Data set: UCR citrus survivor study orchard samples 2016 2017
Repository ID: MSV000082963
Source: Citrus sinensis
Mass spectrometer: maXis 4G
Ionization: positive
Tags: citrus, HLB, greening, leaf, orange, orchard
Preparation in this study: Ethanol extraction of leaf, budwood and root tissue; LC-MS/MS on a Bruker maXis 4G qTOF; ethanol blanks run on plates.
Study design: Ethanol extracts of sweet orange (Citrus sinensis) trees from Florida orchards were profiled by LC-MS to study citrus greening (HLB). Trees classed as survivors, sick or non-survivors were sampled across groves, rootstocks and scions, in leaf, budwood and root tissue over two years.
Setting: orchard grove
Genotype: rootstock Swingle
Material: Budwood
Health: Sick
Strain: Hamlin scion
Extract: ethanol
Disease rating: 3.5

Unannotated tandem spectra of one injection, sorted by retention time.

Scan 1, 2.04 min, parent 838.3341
mz,intensity
177.0563,11
380.9316,10
554.2184,10
719.6682,13
792.3441,10
807.9913,9
810.3510,12
820.3214,12
836.0101,12
838.3374,100

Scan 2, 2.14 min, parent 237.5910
mz,intensity
127.0336,18
153.0152,12
171.0272,14
186.0820,15
186.1050,15
187.0381,22
203.0745,100
204.0748,22
207.0513,13
230.0966,90

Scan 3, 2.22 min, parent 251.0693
mz,intensity
93.0674,13
117.9960,14
176.0317,28
191.0209,18
195.1173,17
202.9915,18
206.0885,17
230.0717,21
240.0665,20
251.0704,100

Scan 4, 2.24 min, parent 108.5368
mz,intensity
87.0032,28
96.0068,11
96.5149,9
98.5131,100
106.5202,8

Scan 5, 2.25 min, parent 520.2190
mz,intensity
121.0661,14
147.0453,8
152.1095,30
175.0404,22
207.0677,100
208.0681,10
219.1026,41
369.1170,9
461.1669,8
520.2160,90

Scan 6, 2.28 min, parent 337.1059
mz,intensity
137.0481,57
201.0083,74
202.1289,59
208.0147,55
237.0517,63
276.9107,55
294.9184,71
299.0251,59
302.0328,57
305.0925,100

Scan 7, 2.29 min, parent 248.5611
mz,intensity
124.9908,10
143.0030,11
151.0394,100
161.0129,15
177.0071,11
179.0217,12
203.0254,32
221.0336,18
237.0558,27
246.0589,40

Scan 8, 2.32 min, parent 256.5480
mz,intensity
147.0557,14
151.0408,29
181.0515,19
182.0616,17
217.0550,34
227.0756,25
228.0403,14
229.0514,100
234.9468,15
252.9499,44

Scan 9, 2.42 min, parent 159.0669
mz,intensity
95.1001,14
99.0440,14
99.0809,13
99.9840,13
106.9628,10
117.0537,24
125.0033,58
147.0336,25
156.0377,10
159.0685,100

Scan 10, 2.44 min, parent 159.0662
mz,intensity
99.0443,5
106.9923,6
113.0881,4
116.9876,4
117.0577,19
124.9790,4
125.0072,8
147.0260,4
156.0399,12
159.0666,100

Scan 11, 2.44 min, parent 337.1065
mz,intensity
143.1145,10
207.0717,12
224.0560,9
229.0865,8
230.0125,8
259.0579,8
286.0855,8
312.9376,10
323.0461,8
337.1061,100

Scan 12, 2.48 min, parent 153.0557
mz,intensity
111.0135,7
121.0301,73
134.9393,6
147.0312,7
149.0221,10
153.0566,100

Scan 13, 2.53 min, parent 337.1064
mz,intensity
159.0395,7
167.0779,12
177.0615,7
219.0198,7
237.0290,11
255.0628,10
258.8935,8
314.9277,10
315.1019,17
337.1054,100

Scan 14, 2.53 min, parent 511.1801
mz,intensity
188.0707,35
207.0672,90
242.1206,56
260.1159,24
281.0821,63
425.1475,47
426.1533,25
508.1786,42
509.1945,25
511.1798,100

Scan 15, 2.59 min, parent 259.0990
mz,intensity
189.0583,4
201.0508,7
205.0516,6
216.0474,3
217.0500,4
229.0526,19
230.0539,3
243.0684,3
252.9545,6
259.0974,100

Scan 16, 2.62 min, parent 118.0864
mz,intensity
78.9842,11
106.9929,11
116.0060,6
118.0878,100

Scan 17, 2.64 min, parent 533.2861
mz,intensity
160.0772,9
175.0418,14
177.0621,12
207.0664,100
208.0680,11
229.0816,8
254.0896,7
351.1190,9
369.1187,12
533.2880,95

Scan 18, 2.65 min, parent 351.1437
mz,intensity
127.0002,12
247.1324,59
261.0668,9
265.1396,21
305.0734,12
309.0583,7
327.0877,8
332.0617,7
349.1429,26
351.1462,100

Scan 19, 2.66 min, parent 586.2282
mz,intensity
175.0424,19
177.0545,22
200.1095,9
207.0689,54
218.1182,44
233.0273,10
380.1739,100
381.1707,20
583.2162,11
586.2319,67

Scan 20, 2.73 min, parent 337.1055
mz,intensity
145.0566,5
177.0055,6
177.0541,7
179.0750,12
221.0451,5
261.0959,5
272.0668,6
315.0909,10
330.0850,10
337.1059,100

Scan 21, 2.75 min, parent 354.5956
mz,intensity
153.0201,41
201.0545,43
203.0226,15
237.0309,14
262.0641,15
286.0463,14
303.0876,36
325.0786,27
334.0833,50
343.0873,100

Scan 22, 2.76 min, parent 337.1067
mz,intensity
121.0608,8
177.0541,17
179.0722,13
213.1656,7
233.0096,9
249.1371,11
313.0588,12
319.0912,7
321.0767,9
337.1038,100

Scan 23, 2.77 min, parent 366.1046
mz,intensity
147.0445,15
153.0190,18
175.0411,45
177.0566,19
207.0668,100
303.0883,43
325.0775,50
334.0852,38
343.0882,91
351.1091,13

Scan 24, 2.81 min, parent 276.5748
mz,intensity
143.0031,26
147.0448,36
161.0139,21
175.0401,58
203.0245,40
207.0671,100
221.0340,34
222.0470,52
256.0616,67
265.0683,36

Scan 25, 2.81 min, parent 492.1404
mz,intensity
145.0287,7
175.0410,21
177.0557,25
207.0667,100
208.0711,9
351.1088,6
369.1200,19
409.1118,49
410.1144,8
440.1141,5

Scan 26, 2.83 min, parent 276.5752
mz,intensity
149.0199,28
175.0400,69
203.0234,28
207.0690,100
222.0493,25
234.9513,55
256.0644,32
257.0628,39
257.9683,26
265.0702,31

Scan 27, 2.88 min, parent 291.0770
mz,intensity
145.1033,39
176.0285,37
186.0101,62
201.0578,39
203.9982,44
204.0202,80
222.0310,100
229.0916,39
251.0668,41
269.0862,79

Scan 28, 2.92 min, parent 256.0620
mz,intensity
160.9889,21
175.0406,34
203.0246,32
207.0668,84
213.0378,21
213.0540,17
221.0285,18
222.0506,100
227.0649,15
229.0505,72

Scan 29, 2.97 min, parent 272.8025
mz,intensity
130.0673,100
159.0637,11
202.9841,11
207.2455,15
230.0869,23
234.9535,15
245.2318,14
267.1359,12
270.0623,12
272.8006,47

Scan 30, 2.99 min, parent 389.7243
mz,intensity
86.0986,9
159.0945,5
207.0667,5
212.1408,4
321.0685,5
340.2088,12
354.2072,6
375.7248,12
381.2103,6
389.7233,100
